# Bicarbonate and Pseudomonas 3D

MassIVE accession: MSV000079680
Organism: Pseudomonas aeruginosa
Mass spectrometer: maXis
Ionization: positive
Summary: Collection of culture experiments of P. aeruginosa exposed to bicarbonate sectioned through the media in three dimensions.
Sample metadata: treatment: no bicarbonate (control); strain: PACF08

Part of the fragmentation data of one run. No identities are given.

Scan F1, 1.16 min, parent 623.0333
125.989 52
185.950 54
269.940 69
294.038 100
304.138 62
477.985 61
478.043 63
498.781 53
512.089 61
540.003 73
542.055 54
558.020 67
580.031 58
623.030 99

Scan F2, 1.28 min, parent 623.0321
289.938 36
322.131 37
328.142 43
391.985 38
426.787 52
475.994 43
477.990 39
494.016 38
506.294 34
540.020 43
541.000 50
547.162 46
558.017 73
623.033 100

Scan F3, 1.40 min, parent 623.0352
192.025 35
242.077 53
247.995 39
252.144 39
282.016 35
331.964 39
351.960 62
415.937 57
444.724 36
493.044 63
514.809 36
539.999 100
603.017 39
623.028 54

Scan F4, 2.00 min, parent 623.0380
154.937 48
174.037 39
188.070 48
245.958 57
291.033 51
393.996 40
434.008 40
475.994 39
506.938 51
540.008 100
558.017 43
558.980 44
621.382 39
623.030 54

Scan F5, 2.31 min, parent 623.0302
159.076 65
205.012 62
251.085 61
259.040 58
268.942 56
295.198 51
333.010 81
388.964 56
393.961 52
397.447 60
474.992 63
511.010 60
540.004 100
567.072 55

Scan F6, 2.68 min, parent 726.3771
105.068 19
226.115 15
325.187 18
358.172 19
414.827 15
429.192 16
436.732 21
438.197 19
455.224 100
456.231 26
464.866 16
675.174 15
708.374 20
726.383 22

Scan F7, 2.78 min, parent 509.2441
86.099 16
120.082 13
136.075 21
161.066 16
201.121 13
211.144 29
219.154 34
229.113 22
245.107 13
263.085 18
300.155 100
301.156 35
427.165 15
485.872 15

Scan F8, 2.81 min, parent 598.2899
159.079 16
171.077 26
177.084 14
292.139 16
412.218 23
414.665 16
428.204 50
472.228 14
504.524 16
513.233 100
513.737 60
552.521 15
590.629 16
598.282 24

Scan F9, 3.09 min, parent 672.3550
120.085 11
197.128 26
226.121 27
227.118 12
241.110 10
244.093 12
245.076 17
262.099 35
296.195 11
342.128 18
359.156 100
360.160 16
458.222 12
672.358 16

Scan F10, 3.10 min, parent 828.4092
230.111 8
242.150 24
341.144 18
341.209 13
342.219 7
470.196 9
471.171 9
488.197 100
489.198 27
490.206 10
587.266 23
588.270 7
681.355 11
828.409 15

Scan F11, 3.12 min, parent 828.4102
242.147 20
243.111 9
260.109 11
341.212 15
351.144 10
471.179 17
488.199 100
489.198 24
490.206 10
565.256 10
565.625 10
587.269 15
681.367 11
828.405 22

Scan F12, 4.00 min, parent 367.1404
176.920 5
178.061 5
180.065 6
183.091 6
195.092 10
196.060 8
203.068 5
211.086 100
212.089 15
213.093 5
238.101 12
276.119 5
295.116 5
367.143 10

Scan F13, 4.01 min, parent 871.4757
178.112 14
213.092 14
288.154 15
326.172 15
328.225 14
395.195 19
401.250 19
414.326 12
443.248 100
444.247 25
462.145 12
536.285 12
615.327 16
623.312 17

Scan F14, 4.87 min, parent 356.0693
179.065 27
181.077 17
207.057 100
219.020 36
225.068 27
237.032 36
238.032 21
253.046 58
262.057 18
273.055 33
277.041 16
294.328 15
314.073 15
317.042 16

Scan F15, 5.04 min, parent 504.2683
138.932 12
154.045 12
187.061 13
227.178 12
248.058 12
281.175 13
283.185 12
362.904 12
440.283 12
458.256 13
486.248 25
496.188 12
496.719 13
504.265 100

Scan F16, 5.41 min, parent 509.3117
124.064 11
244.171 12
265.179 13
266.150 100
267.126 18
267.159 19
268.174 16
284.162 12
311.022 12
315.190 12
338.199 12
347.140 13
378.208 12
390.852 13

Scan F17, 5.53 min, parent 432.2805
103.053 55
187.058 50
197.051 46
197.132 59
217.170 41
259.930 52
261.140 50
268.056 46
276.931 52
293.081 48
329.129 49
345.102 55
356.277 48
432.287 100

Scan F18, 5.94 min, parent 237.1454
95.027 5
103.087 5
138.066 5
155.849 6
168.069 17
179.059 22
180.068 12
192.068 16
193.076 70
194.084 100
195.092 13
204.853 5
207.054 6
226.077 9

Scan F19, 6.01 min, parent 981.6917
353.199 10
359.216 12
584.078 9
631.425 100
632.426 62
633.423 13
640.635 8
649.437 57
650.436 33
666.342 8
667.444 62
667.539 7
668.443 23
669.446 10

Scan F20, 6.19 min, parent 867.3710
110.105 4
156.045 5
270.185 4
312.264 3
388.350 4
437.197 6
448.395 5
453.165 100
454.057 4
454.170 32
455.172 15
456.167 10
489.137 4
603.569 5

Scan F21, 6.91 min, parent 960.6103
339.245 5
339.291 31
340.293 10
419.256 6
441.180 5
462.299 16
463.309 8
480.308 100
481.312 35
483.347 5
524.283 8
541.245 5
673.377 9
726.129 5

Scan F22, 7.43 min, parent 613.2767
261.047 13
279.192 13
301.142 70
301.188 16
302.138 12
329.905 12
331.215 17
333.203 13
335.125 100
335.217 20
336.132 52
336.230 16
337.229 12
338.100 12

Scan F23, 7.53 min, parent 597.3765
153.133 12
155.026 11
242.285 11
301.142 26
302.142 11
317.206 19
319.227 100
320.229 33
321.201 34
321.242 18
322.247 16
371.221 11
595.393 17
595.444 11

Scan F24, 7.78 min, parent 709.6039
133.109 10
194.116 12
227.211 13
293.132 11
363.245 18
365.260 12
366.296 100
367.301 38
401.201 11
407.303 11
415.074 10
429.213 12
439.274 10
707.482 22

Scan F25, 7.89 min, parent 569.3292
122.104 11
133.088 12
211.056 22
211.132 25
251.158 11
298.241 12
312.269 11
321.239 15
328.229 18
381.260 40
382.271 15
399.198 45
400.202 14
569.328 100

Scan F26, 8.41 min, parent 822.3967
133.083 14
153.161 12
184.073 40
236.053 12
337.180 12
347.266 12
378.336 12
389.071 11
435.313 13
477.231 12
528.338 11
767.591 11
820.400 19
822.393 100

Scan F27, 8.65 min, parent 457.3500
91.052 8
105.068 10
109.097 9
184.072 12
194.027 9
216.184 8
226.220 8
284.729 8
288.113 8
329.288 9
427.255 10
454.498 9
454.536 8
457.350 100

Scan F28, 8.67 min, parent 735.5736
184.073 30
377.267 3
378.327 2
379.283 100
380.284 19
381.287 4
735.568 3

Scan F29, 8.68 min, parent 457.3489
86.097 11
104.050 12
109.062 9
126.099 10
134.876 9
162.132 9
168.999 9
189.157 9
289.235 11
370.210 10
372.152 9
377.223 9
429.328 11
457.349 100

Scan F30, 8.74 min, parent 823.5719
184.074 52
204.092 13
231.122 13
239.151 16
265.815 14
300.229 18
313.147 14
376.328 12
413.104 13
493.375 14
553.250 15
606.184 15
624.278 13
823.571 100

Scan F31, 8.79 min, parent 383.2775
76.012 53
84.091 50
85.064 55
172.078 86
174.079 60
184.096 60
186.091 50
209.099 50
211.085 50
228.141 89
256.163 50
342.203 49
381.295 60
383.276 100

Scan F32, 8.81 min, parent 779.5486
133.084 14
146.980 16
168.083 17
184.071 26
185.081 15
255.231 16
264.267 28
386.882 14
457.296 13
522.610 13
525.208 14
599.504 18
723.508 16
779.548 100

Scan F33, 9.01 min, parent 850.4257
124.999 13
184.071 60
186.074 16
203.059 15
204.090 19
224.013 15
474.312 13
512.214 14
594.355 14
600.574 15
663.629 18
848.430 22
848.570 16
850.427 100

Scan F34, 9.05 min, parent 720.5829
81.073 7
127.150 7
184.074 100
185.075 12
283.266 8
308.892 7
351.260 8
363.295 7
392.312 12
394.333 10
419.342 8
577.517 8
578.523 16
679.454 7

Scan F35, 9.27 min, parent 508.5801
45.016 16
85.100 16
125.085 14
140.071 16
195.122 14
214.222 18
254.284 15
273.154 16
283.322 18
286.302 14
432.241 14
460.365 19
506.572 14
508.581 100

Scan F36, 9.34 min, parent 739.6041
184.071 100
184.938 13
185.080 19
186.078 28
260.165 45
261.198 13
300.257 17
311.219 12
366.285 12
379.286 12
381.297 43
386.350 12
523.355 13
652.376 13

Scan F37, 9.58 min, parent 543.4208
138.062 11
167.146 11
177.139 13
186.129 14
191.183 12
198.174 13
238.211 12
241.042 10
255.053 11
260.163 18
288.199 12
415.212 14
436.296 11
543.419 100

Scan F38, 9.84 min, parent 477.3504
106.065 41
121.012 59
124.088 51
133.097 47
165.112 41
173.130 42
177.160 45
185.143 42
215.080 39
223.062 48
382.352 40
459.814 42
475.332 51
477.346 100

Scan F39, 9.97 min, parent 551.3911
125.083 41
131.053 47
167.081 41
189.124 42
205.115 42
258.145 40
261.169 40
264.210 42
282.283 47
353.233 100
368.362 43
381.261 69
549.427 64
551.393 87

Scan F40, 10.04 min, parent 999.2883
223.063 14
297.084 16
299.061 16
341.017 20
355.070 42
356.071 23
357.068 14
371.100 100
372.100 38
373.099 30
429.088 24
445.122 54
446.125 15
503.115 25

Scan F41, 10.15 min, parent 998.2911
223.063 32
297.082 19
299.062 25
355.069 48
356.070 16
359.030 21
371.101 100
372.107 34
374.095 20
429.089 47
430.089 24
445.117 42
446.121 29
503.107 24

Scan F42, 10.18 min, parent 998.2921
297.082 28
298.090 22
299.063 34
341.017 24
355.069 97
356.069 50
359.031 29
371.101 100
372.100 58
429.088 43
430.090 35
445.123 62
446.124 36
447.115 34

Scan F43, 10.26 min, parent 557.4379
83.086 12
97.105 13
121.106 13
141.086 13
154.126 13
189.102 13
193.119 15
260.167 17
453.391 15
509.410 13
514.434 20
555.473 14
555.824 13
557.436 100

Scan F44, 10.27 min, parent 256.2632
104.048 9
130.065 19
133.054 9
146.058 27
147.067 23
148.082 10
160.071 11
175.063 62
175.091 11
179.064 9
184.078 11
186.055 100
188.069 13
200.070 18

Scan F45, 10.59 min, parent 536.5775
124.089 12
149.138 12
221.163 12
264.277 22
278.276 12
282.280 36
299.311 16
336.863 13
361.984 12
363.798 17
395.334 13
471.810 12
534.565 12
536.576 100

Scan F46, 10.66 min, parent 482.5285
65.011 6
97.102 6
147.053 6
226.172 6
226.251 10
230.237 5
254.284 27
256.292 6
282.315 17
286.308 12
435.320 5
465.511 10
480.547 40
482.527 100

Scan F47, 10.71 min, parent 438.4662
88.041 14
101.069 15
109.104 15
134.108 20
188.188 16
200.229 15
207.178 15
228.225 21
239.123 15
241.088 19
243.250 15
302.172 14
319.369 14
438.466 100

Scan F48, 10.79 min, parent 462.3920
91.052 33
95.083 29
101.071 42
153.089 29
157.102 32
166.094 30
175.142 30
201.166 63
299.111 28
371.347 28
416.290 29
420.341 48
460.394 47
462.393 100

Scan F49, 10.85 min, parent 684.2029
221.083 44
225.042 38
239.095 43
285.009 54
299.062 43
341.018 29
355.070 73
356.073 34
357.068 27
359.029 76
361.030 61
418.995 28
429.088 100
430.088 54

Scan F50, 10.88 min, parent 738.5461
83.057 12
184.069 11
185.084 12
202.089 13
207.119 13
260.165 18
281.125 11
299.163 13
318.091 11
363.260 15
368.343 11
384.217 16
476.402 12
738.550 100

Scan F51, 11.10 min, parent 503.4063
101.069 58
107.089 39
175.090 44
187.107 33
189.166 38
199.077 34
235.184 38
256.284 34
277.243 38
351.324 74
457.398 35
483.461 43
501.376 41
501.427 100

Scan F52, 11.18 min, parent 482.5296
108.060 6
118.120 5
156.080 5
158.964 6
226.257 11
226.283 5
240.234 9
254.286 23
258.285 5
282.313 8
464.516 11
465.524 6
480.556 25
482.530 100

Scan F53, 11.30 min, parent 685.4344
199.107 15
260.165 30
260.228 17
264.268 18
288.914 14
293.098 19
359.028 17
421.334 14
491.324 15
521.451 19
543.452 18
549.479 16
551.396 16
685.432 100

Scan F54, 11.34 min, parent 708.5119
164.921 17
256.108 16
260.163 20
357.148 16
495.267 19
551.323 43
552.331 19
563.504 16
596.586 24
607.388 100
608.393 76
663.451 83
663.563 17
664.455 19

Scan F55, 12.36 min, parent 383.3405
83.059 11
86.992 10
95.087 14
101.066 20
109.100 21
121.104 15
171.090 25
243.135 10
257.209 10
260.208 12
324.317 10
325.370 10
344.160 13
383.343 100

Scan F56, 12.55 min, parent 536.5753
85.100 7
101.070 6
135.009 8
249.120 6
279.098 6
282.275 9
287.317 6
313.231 6
339.150 6
343.217 6
398.199 7
533.369 6
534.426 6
536.576 100

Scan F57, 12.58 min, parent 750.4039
249.128 18
253.192 15
289.095 14
313.153 16
360.996 18
498.219 16
607.533 20
709.373 100
709.477 16
710.378 41
711.374 62
711.455 17
712.381 36
748.503 28

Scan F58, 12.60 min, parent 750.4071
251.123 15
274.222 14
291.223 14
370.792 13
446.175 14
481.138 14
606.576 14
615.540 16
693.452 15
709.381 100
710.383 64
711.382 71
712.384 23
748.478 14

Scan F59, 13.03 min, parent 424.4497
82.941 14
88.072 13
90.976 13
106.067 13
130.121 17
189.162 14
228.234 13
239.255 16
249.123 18
258.266 14
329.204 14
382.285 14
422.328 14
424.449 100

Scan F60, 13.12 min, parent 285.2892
79.052 22
135.084 22
146.059 34
147.067 26
172.082 29
175.064 100
186.056 91
187.054 31
188.072 28
202.112 22
204.018 34
204.137 23
211.152 21
227.139 23
